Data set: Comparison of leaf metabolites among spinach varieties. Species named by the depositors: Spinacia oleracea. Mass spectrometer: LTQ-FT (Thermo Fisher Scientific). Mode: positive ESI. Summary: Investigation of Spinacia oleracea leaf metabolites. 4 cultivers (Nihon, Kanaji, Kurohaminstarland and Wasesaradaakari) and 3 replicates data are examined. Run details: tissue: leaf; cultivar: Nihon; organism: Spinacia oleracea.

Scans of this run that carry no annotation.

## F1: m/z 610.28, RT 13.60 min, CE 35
* 195.06 <15>
* 236.13 <7>
* 365.21 <7>
* 366.27 <12>
* 368.21 <8>
* 369.20 <12>
* 397.21 <55>
* 398.24 <87>
* 436.13 <9>
* 437.14 <10>
* 448.21 <61>
* 449.21 <100>
* 577.36 <8>
* 578.30 <28>

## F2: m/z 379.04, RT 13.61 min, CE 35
* 310.01 <34>
* 310.97 <100>

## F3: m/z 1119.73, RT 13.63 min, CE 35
* 653.42 <26>
* 834.43 <100>
* 1011.75 <83>
* 1091.51 <19>

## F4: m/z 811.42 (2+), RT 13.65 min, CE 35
* 666.25 <10>
* 680.33 <48>
* 722.74 <10>
* 728.11 <6>
* 736.92 <100>
* 738.03 <4>
* 788.47 <15>
* 793.58 <7>
* 1065.49 <4>
* 1066.47 <6>
* 1164.56 <7>
* 1165.57 <17>
* 1166.67 <5>
* 1222.61 <7>

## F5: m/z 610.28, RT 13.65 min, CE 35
* 195.12 <19>
* 236.13 <8>
* 365.19 <9>
* 366.27 <16>
* 368.21 <10>
* 369.20 <10>
* 397.21 <75>
* 398.25 <100>
* 436.26 <11>
* 437.26 <10>
* 448.20 <82>
* 449.21 <98>
* 577.45 <13>
* 578.37 <29>

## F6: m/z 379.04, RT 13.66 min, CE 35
* 309.94 <32>
* 310.94 <100>

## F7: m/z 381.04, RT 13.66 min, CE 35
* 213.17 <7>
* 311.94 <34>
* 312.97 <100>

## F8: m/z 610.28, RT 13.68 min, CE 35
* 195.21 <16>
* 196.14 <6>
* 237.23 <5>
* 365.18 <8>
* 366.22 <18>
* 369.08 <10>
* 397.18 <47>
* 398.18 <95>
* 436.21 <9>
* 437.16 <14>
* 448.16 <56>
* 449.16 <100>
* 578.22 <31>
* 592.20 <6>

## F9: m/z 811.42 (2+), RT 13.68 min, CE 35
* 666.44 <17>
* 679.83 <13>
* 680.43 <55>
* 722.78 <11>
* 728.05 <7>
* 736.78 <100>
* 737.47 <27>
* 788.60 <21>
* 793.66 <9>
* 1066.54 <7>
* 1164.40 <9>
* 1165.47 <21>
* 1166.68 <5>
* 1222.60 <9>

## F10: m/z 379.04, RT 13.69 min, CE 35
* 309.99 <31>
* 310.93 <100>

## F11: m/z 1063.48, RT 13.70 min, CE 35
* 937.52 <70>
* 949.17 <48>
* 1019.55 <100>

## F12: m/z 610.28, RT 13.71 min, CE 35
* 195.13 <17>
* 196.19 <6>
* 236.26 <7>
* 365.07 <7>
* 366.22 <10>
* 369.21 <9>
* 397.17 <45>
* 398.27 <100>
* 435.32 <5>
* 436.10 <6>
* 437.13 <14>
* 448.24 <52>
* 449.24 <93>
* 578.32 <30>

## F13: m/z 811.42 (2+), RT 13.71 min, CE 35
* 666.19 <19>
* 679.73 <13>
* 680.49 <67>
* 722.80 <14>
* 723.54 <7>
* 736.55 <49>
* 737.17 <100>
* 788.44 <25>
* 793.58 <9>
* 995.38 <6>
* 1066.48 <10>
* 1164.50 <10>
* 1165.52 <23>
* 1222.58 <10>

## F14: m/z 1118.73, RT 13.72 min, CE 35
* 1104.78 <100>

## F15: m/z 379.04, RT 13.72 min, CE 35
* 310.14 <42>
* 311.01 <100>

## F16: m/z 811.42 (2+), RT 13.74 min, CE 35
* 666.13 <13>
* 680.31 <56>
* 681.03 <12>
* 722.99 <20>
* 736.78 <100>
* 737.44 <34>
* 788.51 <21>
* 793.25 <6>
* 794.00 <12>
* 1066.47 <8>
* 1164.49 <9>
* 1165.54 <18>
* 1166.61 <5>
* 1222.57 <10>

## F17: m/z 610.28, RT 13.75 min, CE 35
* 195.11 <15>
* 196.13 <7>
* 236.27 <5>
* 365.26 <6>
* 366.26 <11>
* 368.14 <5>
* 369.23 <10>
* 397.23 <47>
* 398.20 <100>
* 436.35 <6>
* 437.21 <10>
* 448.27 <63>
* 449.26 <94>
* 578.27 <36>

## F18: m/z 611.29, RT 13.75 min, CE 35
* 195.10 <13>
* 236.24 <10>
* 367.24 <11>
* 369.23 <12>
* 370.33 <9>
* 397.20 <42>
* 398.24 <75>
* 399.24 <99>
* 437.15 <14>
* 438.06 <11>
* 448.43 <33>
* 449.27 <86>
* 450.30 <100>
* 579.23 <43>

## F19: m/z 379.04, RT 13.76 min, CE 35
* 310.13 <42>
* 311.02 <100>

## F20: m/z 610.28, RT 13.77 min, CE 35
* 195.23 <17>
* 196.22 <6>
* 236.18 <8>
* 365.19 <7>
* 366.27 <15>
* 368.14 <6>
* 369.09 <11>
* 397.19 <54>
* 398.20 <100>
* 436.24 <6>
* 437.19 <11>
* 448.15 <59>
* 449.27 <92>
* 578.30 <35>

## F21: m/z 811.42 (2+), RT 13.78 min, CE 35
* 666.17 <12>
* 679.74 <12>
* 680.46 <52>
* 723.06 <14>
* 736.73 <100>
* 737.49 <26>
* 788.46 <16>
* 793.57 <12>
* 1065.50 <6>
* 1066.42 <6>
* 1164.47 <12>
* 1165.50 <18>
* 1166.65 <5>
* 1222.60 <9>

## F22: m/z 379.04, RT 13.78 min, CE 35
* 310.03 <36>
* 310.99 <100>

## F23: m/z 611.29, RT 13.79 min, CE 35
* 195.17 <11>
* 196.25 <11>
* 366.20 <12>
* 367.18 <9>
* 397.23 <39>
* 398.25 <70>
* 399.22 <96>
* 437.15 <9>
* 438.19 <15>
* 448.16 <25>
* 449.25 <87>
* 450.20 <100>
* 578.45 <9>
* 579.30 <45>

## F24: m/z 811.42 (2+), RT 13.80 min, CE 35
* 666.29 <17>
* 680.25 <56>
* 680.89 <14>
* 722.76 <15>
* 723.44 <5>
* 736.78 <100>
* 737.49 <30>
* 788.46 <27>
* 793.61 <15>
* 1066.50 <9>
* 1164.57 <9>
* 1165.52 <21>
* 1166.53 <7>
* 1222.52 <9>

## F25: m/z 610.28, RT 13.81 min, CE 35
* 195.16 <19>
* 236.15 <8>
* 365.32 <13>
* 366.34 <12>
* 368.33 <11>
* 369.18 <7>
* 397.22 <88>
* 398.24 <100>
* 436.23 <14>
* 437.24 <11>
* 448.19 <85>
* 449.25 <88>
* 577.25 <13>
* 578.25 <35>

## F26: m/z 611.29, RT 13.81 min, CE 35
* 195.20 <15>
* 196.22 <9>
* 366.31 <10>
* 369.28 <10>
* 370.20 <11>
* 397.16 <37>
* 398.25 <75>
* 399.23 <81>
* 438.10 <11>
* 448.17 <20>
* 449.15 <75>
* 450.16 <100>
* 578.58 <15>
* 579.38 <28>

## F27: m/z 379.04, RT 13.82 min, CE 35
* 309.99 <31>
* 310.98 <100>

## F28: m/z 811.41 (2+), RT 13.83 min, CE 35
* 666.24 <16>
* 680.20 <53>
* 680.92 <16>
* 722.80 <16>
* 736.71 <100>
* 737.46 <30>
* 788.47 <20>
* 793.25 <7>
* 793.95 <9>
* 1066.48 <7>
* 1164.55 <7>
* 1165.55 <19>
* 1166.60 <5>
* 1222.52 <5>

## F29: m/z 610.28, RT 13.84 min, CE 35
* 195.13 <15>
* 196.17 <5>
* 236.10 <7>
* 365.28 <8>
* 366.27 <12>
* 368.15 <5>
* 369.27 <9>
* 397.21 <52>
* 398.20 <100>
* 436.28 <8>
* 437.18 <12>
* 448.18 <53>
* 449.21 <92>
* 578.09 <36>

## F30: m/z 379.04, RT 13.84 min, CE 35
* 310.09 <40>
* 310.95 <100>

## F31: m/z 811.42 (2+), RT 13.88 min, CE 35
* 666.13 <10>
* 679.85 <8>
* 680.48 <39>
* 722.77 <11>
* 723.43 <5>
* 736.95 <100>
* 737.91 <5>
* 788.49 <19>
* 793.98 <4>
* 1164.58 <5>
* 1165.49 <12>
* 1166.57 <6>
* 1221.68 <4>
* 1222.53 <6>

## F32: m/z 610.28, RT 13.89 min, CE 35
* 195.13 <14>
* 196.28 <6>
* 236.18 <7>
* 365.19 <6>
* 366.24 <10>
* 369.25 <8>
* 397.20 <54>
* 398.18 <100>
* 436.13 <6>
* 437.20 <11>
* 448.19 <64>
* 449.18 <89>
* 577.35 <8>
* 578.23 <42>

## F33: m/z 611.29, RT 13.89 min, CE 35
* 195.07 <16>
* 366.22 <15>
* 367.30 <11>
* 368.18 <8>
* 369.33 <9>
* 397.18 <34>
* 398.22 <73>
* 399.32 <71>
* 437.16 <11>
* 438.15 <14>
* 448.17 <23>
* 449.17 <64>
* 450.16 <100>
* 579.21 <40>

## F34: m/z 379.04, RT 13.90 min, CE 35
* 310.00 <33>
* 310.96 <100>

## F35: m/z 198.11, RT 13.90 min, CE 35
* 181.15 <100>

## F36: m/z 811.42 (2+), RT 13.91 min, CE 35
* 666.25 <15>
* 680.22 <53>
* 680.99 <13>
* 722.80 <13>
* 736.76 <100>
* 737.53 <27>
* 788.26 <17>
* 788.98 <7>
* 793.58 <9>
* 1066.53 <6>
* 1164.48 <8>
* 1165.49 <16>
* 1166.56 <7>
* 1222.55 <8>

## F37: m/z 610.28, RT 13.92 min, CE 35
* 195.20 <17>
* 196.13 <9>
* 236.20 <7>
* 365.01 <5>
* 366.25 <14>
* 369.12 <9>
* 397.19 <48>
* 398.19 <90>
* 436.17 <10>
* 437.22 <12>
* 448.18 <46>
* 449.17 <100>
* 577.68 <6>
* 578.32 <32>

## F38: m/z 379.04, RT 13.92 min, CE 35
* 310.06 <42>
* 310.94 <100>

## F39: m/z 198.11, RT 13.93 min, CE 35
* 181.16 <100>

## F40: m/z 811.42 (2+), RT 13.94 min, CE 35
* 666.20 <12>
* 680.30 <50>
* 722.75 <7>
* 723.48 <6>
* 728.19 <5>
* 736.92 <100>
* 788.43 <17>
* 793.27 <5>
* 793.88 <5>
* 1066.47 <6>
* 1164.50 <6>
* 1165.50 <16>
* 1166.51 <4>
* 1222.51 <5>

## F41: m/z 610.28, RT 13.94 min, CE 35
* 195.20 <15>
* 236.12 <8>
* 365.35 <8>
* 366.25 <12>
* 368.16 <8>
* 369.24 <13>
* 397.22 <58>
* 398.19 <100>
* 436.22 <9>
* 437.22 <15>
* 448.17 <58>
* 449.23 <96>
* 577.38 <7>
* 578.22 <30>

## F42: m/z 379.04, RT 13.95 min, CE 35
* 309.97 <34>
* 310.95 <100>

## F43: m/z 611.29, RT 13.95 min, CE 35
* 195.12 <12>
* 196.18 <10>
* 366.17 <10>
* 367.21 <13>
* 369.17 <9>
* 397.21 <45>
* 398.26 <76>
* 399.29 <78>
* 437.17 <12>
* 438.22 <11>
* 448.17 <24>
* 449.18 <85>
* 450.18 <100>
* 579.27 <46>

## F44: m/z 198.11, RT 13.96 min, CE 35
* 181.18 <100>

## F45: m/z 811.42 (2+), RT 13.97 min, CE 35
* 666.26 <17>
* 679.84 <11>
* 680.45 <61>
* 722.83 <17>
* 736.55 <38>
* 737.15 <100>
* 788.29 <14>
* 789.00 <7>
* 793.62 <10>
* 1066.45 <7>
* 1164.55 <12>
* 1165.51 <18>
* 1166.68 <8>
* 1222.60 <13>

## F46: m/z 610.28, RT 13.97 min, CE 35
* 195.15 <15>
* 196.30 <5>
* 236.22 <6>
* 365.39 <6>
* 366.19 <11>
* 368.07 <14>
* 369.18 <10>
* 397.16 <44>
* 398.23 <100>
* 437.10 <10>
* 448.15 <47>
* 449.17 <96>
* 578.19 <43>
* 592.21 <6>

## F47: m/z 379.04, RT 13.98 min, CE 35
* 310.08 <49>
* 310.96 <100>

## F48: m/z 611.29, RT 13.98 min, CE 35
* 195.13 <17>
* 196.12 <10>
* 366.17 <10>
* 367.12 <12>
* 397.19 <37>
* 398.24 <74>
* 399.26 <82>
* 437.17 <11>
* 438.13 <14>
* 448.33 <24>
* 449.22 <69>
* 450.19 <100>
* 578.38 <9>
* 579.23 <42>

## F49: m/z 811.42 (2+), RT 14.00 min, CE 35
* 666.22 <15>
* 667.01 <6>
* 680.21 <62>
* 680.95 <14>
* 722.89 <20>
* 736.77 <100>
* 737.45 <36>
* 788.60 <25>
* 793.62 <13>
* 1066.44 <8>
* 1164.49 <9>
* 1165.49 <22>
* 1166.50 <8>
* 1222.60 <9>

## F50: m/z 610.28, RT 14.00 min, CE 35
* 195.09 <14>
* 196.20 <6>
* 236.22 <5>
* 365.35 <6>
* 366.18 <13>
* 368.19 <7>
* 369.20 <9>
* 397.17 <50>
* 398.20 <92>
* 437.18 <9>
* 448.14 <45>
* 449.24 <100>
* 578.24 <32>
* 592.16 <7>

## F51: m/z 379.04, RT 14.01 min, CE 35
* 310.00 <31>
* 311.00 <100>

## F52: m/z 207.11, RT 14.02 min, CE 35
* 89.21 <25>
* 133.20 <53>
* 145.25 <30>
* 151.16 <100>
* 189.22 <14>
* 190.12 <3>

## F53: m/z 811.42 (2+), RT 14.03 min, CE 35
* 666.49 <13>
* 680.34 <54>
* 722.89 <12>
* 727.75 <4>
* 736.88 <100>
* 737.89 <6>
* 788.50 <17>
* 793.61 <7>
* 1065.50 <4>
* 1066.49 <7>
* 1164.51 <7>
* 1165.50 <17>
* 1166.53 <5>
* 1222.58 <7>

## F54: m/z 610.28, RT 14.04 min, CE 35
* 195.09 <13>
* 196.19 <6>
* 236.14 <8>
* 365.35 <8>
* 366.36 <11>
* 368.22 <7>
* 369.12 <9>
* 397.23 <56>
* 398.21 <98>
* 436.26 <9>
* 437.28 <12>
* 448.20 <61>
* 449.16 <100>
* 578.28 <33>

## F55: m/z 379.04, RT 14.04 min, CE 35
* 310.13 <39>
* 311.02 <100>

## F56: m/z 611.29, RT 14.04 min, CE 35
* 195.17 <13>
* 366.27 <13>
* 367.17 <11>
* 369.14 <10>
* 397.21 <35>
* 398.20 <77>
* 399.19 <93>
* 437.15 <17>
* 438.11 <11>
* 448.17 <22>
* 449.20 <81>
* 450.13 <100>
* 578.28 <9>
* 579.33 <47>

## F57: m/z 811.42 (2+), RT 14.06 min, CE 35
* 666.52 <17>
* 680.20 <60>
* 681.00 <21>
* 722.43 <6>
* 723.06 <12>
* 728.04 <8>
* 736.73 <100>
* 737.54 <38>
* 788.57 <27>
* 793.81 <14>
* 1066.58 <10>
* 1164.47 <7>
* 1165.55 <24>
* 1222.56 <12>

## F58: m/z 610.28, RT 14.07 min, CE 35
* 195.13 <15>
* 236.14 <8>
* 365.25 <7>
* 366.22 <11>
* 368.11 <11>
* 369.30 <8>
* 397.20 <53>
* 398.25 <93>
* 436.22 <9>
* 437.18 <10>
* 448.23 <66>
* 449.20 <100>
* 577.45 <9>
* 578.30 <28>

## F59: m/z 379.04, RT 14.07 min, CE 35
* 309.99 <33>
* 310.97 <100>

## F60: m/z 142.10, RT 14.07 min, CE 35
* 60.40 <4>
* 98.19 <13>
* 100.39 <4>
* 110.40 <4>
* 114.18 <3>
* 121.66 <100>
* 124.19 <19>
* 125.23 <9>
* 130.44 <18>

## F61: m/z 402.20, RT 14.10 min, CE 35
* 222.72 <33>
* 252.95 <100>
* 258.38 <6>
* 294.85 <28>
* 307.82 <7>
* 315.29 <8>
* 338.22 <10>
* 354.13 <8>
* 358.18 <7>
* 372.83 <7>
* 378.65 <11>
* 384.52 <29>
* 390.59 <24>
* 392.75 <29>

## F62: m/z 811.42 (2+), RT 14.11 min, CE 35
* 666.24 <14>
* 680.24 <49>
* 680.96 <13>
* 722.70 <12>
* 723.41 <7>
* 727.93 <5>
* 736.92 <100>
* 788.48 <21>
* 793.73 <9>
* 1066.52 <7>
* 1164.61 <9>
* 1165.52 <13>
* 1166.58 <5>
* 1222.56 <8>

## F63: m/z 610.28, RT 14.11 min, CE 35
* 195.12 <17>
* 236.17 <9>
* 365.14 <10>
* 366.18 <11>
* 368.12 <12>
* 369.28 <9>
* 397.21 <90>
* 398.22 <83>
* 436.19 <12>
* 437.16 <10>
* 448.14 <100>
* 449.26 <76>
* 577.17 <15>
* 578.29 <27>

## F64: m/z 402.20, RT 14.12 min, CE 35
* 211.13 <6>
* 222.23 <14>
* 222.92 <32>
* 240.94 <6>
* 252.37 <44>
* 253.00 <100>
* 258.71 <9>
* 294.36 <6>
* 295.09 <32>
* 357.23 <6>
* 373.27 <6>
* 383.94 <28>
* 384.75 <23>
* 393.24 <7>

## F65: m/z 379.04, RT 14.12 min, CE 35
* 310.02 <34>
* 310.98 <100>

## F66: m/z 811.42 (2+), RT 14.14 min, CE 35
* 666.26 <7>
* 680.23 <39>
* 680.97 <11>
* 722.75 <9>
* 723.37 <4>
* 728.10 <4>
* 736.87 <100>
* 737.88 <7>
* 788.59 <17>
* 793.55 <6>
* 1066.48 <7>
* 1164.53 <7>
* 1165.50 <10>
* 1222.60 <7>

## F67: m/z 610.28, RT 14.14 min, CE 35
* 195.21 <20>
* 236.15 <11>
* 365.24 <11>
* 366.22 <12>
* 368.22 <12>
* 369.29 <7>
* 397.20 <86>
* 398.21 <79>
* 436.21 <15>
* 437.26 <9>
* 448.20 <100>
* 449.19 <79>
* 577.29 <15>
* 578.25 <28>

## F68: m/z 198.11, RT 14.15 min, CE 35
* 181.17 <100>

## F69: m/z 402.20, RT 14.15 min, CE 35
* 187.30 <5>
* 222.53 <28>
* 223.15 <25>
* 231.24 <8>
* 242.09 <4>
* 252.15 <11>
* 253.03 <100>
* 258.55 <12>
* 294.94 <42>
* 356.24 <14>
* 373.88 <7>
* 382.30 <5>
* 384.25 <69>
* 393.01 <11>

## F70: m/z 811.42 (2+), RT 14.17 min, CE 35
* 666.15 <17>
* 666.84 <6>
* 680.21 <63>
* 680.88 <23>
* 722.92 <19>
* 728.00 <8>
* 736.76 <100>
* 737.47 <27>
* 788.49 <23>
* 793.64 <10>
* 1066.47 <10>
* 1164.66 <12>
* 1165.53 <17>
* 1222.48 <9>

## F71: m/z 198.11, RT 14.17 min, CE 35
* 181.14 <100>

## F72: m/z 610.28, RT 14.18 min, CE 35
* 195.14 <16>
* 196.18 <6>
* 236.20 <6>
* 365.25 <7>
* 366.24 <12>
* 368.22 <6>
* 369.22 <11>
* 397.20 <55>
* 398.22 <96>
* 436.18 <6>
* 437.10 <12>
* 448.26 <63>
* 449.23 <100>
* 578.14 <40>

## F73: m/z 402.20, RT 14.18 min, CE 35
* 115.14 <19>
* 222.51 <33>
* 223.24 <16>
* 252.40 <26>
* 253.03 <100>
* 295.02 <71>
* 320.67 <19>
* 338.15 <22>
* 349.39 <22>
* 355.93 <25>
* 364.45 <22>
* 383.71 <34>
* 384.31 <38>
* 385.05 <16>

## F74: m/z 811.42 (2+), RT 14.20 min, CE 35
* 666.47 <19>
* 680.18 <59>
* 680.93 <22>
* 722.82 <13>
* 723.55 <5>
* 728.29 <6>
* 736.74 <100>
* 737.42 <29>
* 788.48 <20>
* 793.53 <12>
* 1066.47 <9>
* 1164.50 <9>
* 1165.54 <22>
* 1222.55 <10>

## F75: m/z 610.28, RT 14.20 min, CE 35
* 195.08 <17>
* 196.22 <5>
* 236.26 <5>
* 365.24 <5>
* 366.13 <10>
* 368.18 <5>
* 369.20 <9>
* 397.22 <48>
* 398.29 <100>
* 436.19 <7>
* 437.18 <11>
* 448.16 <53>
* 449.24 <97>
* 578.08 <43>

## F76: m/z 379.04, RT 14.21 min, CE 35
* 309.99 <31>
* 310.94 <100>

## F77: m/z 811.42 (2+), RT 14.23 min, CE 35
* 666.24 <11>
* 680.33 <51>
* 681.34 <4>
* 722.71 <11>
* 723.50 <4>
* 727.72 <4>
* 728.52 <5>
* 736.89 <100>
* 788.48 <21>
* 793.21 <4>
* 794.05 <6>
* 1164.50 <7>
* 1165.47 <17>
* 1222.51 <7>

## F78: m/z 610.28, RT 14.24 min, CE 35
* 195.14 <15>
* 236.13 <6>
* 237.29 <5>
* 365.19 <7>
* 366.20 <14>
* 368.24 <6>
* 369.19 <14>
* 397.18 <51>
* 398.18 <100>
* 436.19 <8>
* 437.15 <10>
* 448.19 <53>
* 449.25 <96>
* 578.21 <33>

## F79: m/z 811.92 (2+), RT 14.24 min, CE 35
* 666.54 <17>
* 680.25 <36>
* 680.96 <46>
* 722.66 <7>
* 723.52 <22>
* 736.76 <47>
* 737.50 <100>
* 788.95 <29>
* 793.99 <12>
* 1067.40 <9>
* 1164.48 <7>
* 1165.58 <12>
* 1166.64 <16>
* 1223.54 <7>

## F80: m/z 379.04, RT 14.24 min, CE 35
* 310.04 <30>
* 310.99 <100>

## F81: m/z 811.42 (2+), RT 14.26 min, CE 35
* 666.15 <15>
* 667.03 <6>
* 680.25 <56>
* 680.96 <18>
* 722.84 <14>
* 736.73 <100>
* 737.40 <37>
* 788.48 <26>
* 793.60 <13>
* 995.47 <7>
* 1066.33 <7>
* 1164.58 <9>
* 1165.46 <24>
* 1222.53 <7>

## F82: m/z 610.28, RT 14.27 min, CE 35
* 195.15 <15>
* 236.16 <6>
* 365.09 <6>
* 366.19 <14>
* 368.22 <6>
* 369.27 <11>
* 397.24 <54>
* 398.25 <100>
* 436.12 <7>
* 437.18 <11>
* 448.29 <50>
* 449.22 <96>
* 577.72 <6>
* 578.34 <32>

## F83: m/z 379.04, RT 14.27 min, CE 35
* 309.99 <32>
* 311.06 <100>

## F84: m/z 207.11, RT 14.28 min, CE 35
* 85.33 <6>
* 89.23 <24>
* 115.19 <4>
* 133.22 <50>
* 145.19 <31>
* 151.16 <100>
* 189.12 <12>

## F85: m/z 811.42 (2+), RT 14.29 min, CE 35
* 666.27 <12>
* 667.01 <5>
* 680.19 <44>
* 680.89 <14>
* 722.86 <14>
* 727.89 <11>
* 736.75 <100>
* 737.46 <25>
* 788.48 <25>
* 793.57 <10>
* 1066.54 <8>
* 1164.67 <11>
* 1165.55 <17>
* 1222.54 <7>

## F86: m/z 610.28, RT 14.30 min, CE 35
* 195.13 <20>
* 236.23 <10>
* 365.25 <12>
* 366.22 <13>
* 368.18 <12>
* 369.25 <9>
* 397.22 <98>
* 398.20 <83>
* 436.20 <15>
* 437.14 <11>
* 448.22 <100>
* 449.21 <85>
* 577.29 <16>
* 578.29 <30>

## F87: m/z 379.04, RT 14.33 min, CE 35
* 309.98 <28>
* 310.96 <100>

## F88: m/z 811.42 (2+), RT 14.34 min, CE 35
* 665.75 <6>
* 666.54 <15>
* 680.42 <62>
* 722.81 <14>
* 723.52 <5>
* 736.79 <100>
* 737.49 <38>
* 788.50 <21>
* 793.71 <8>
* 1066.46 <7>
* 1164.63 <9>
* 1165.50 <16>
* 1166.53 <6>
* 1222.58 <9>

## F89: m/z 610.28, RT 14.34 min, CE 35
* 195.17 <15>
* 196.22 <6>
* 236.25 <5>
* 365.19 <7>
* 366.23 <12>
* 368.24 <8>
* 369.20 <8>
* 397.21 <50>
* 398.29 <100>
* 436.14 <6>
* 437.11 <12>
* 448.23 <57>
* 449.25 <91>
* 578.25 <31>

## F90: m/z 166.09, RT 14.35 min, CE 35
* 120.19 <100>
* 149.13 <5>

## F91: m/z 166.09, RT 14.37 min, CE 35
* 120.24 <100>
* 149.17 <4>
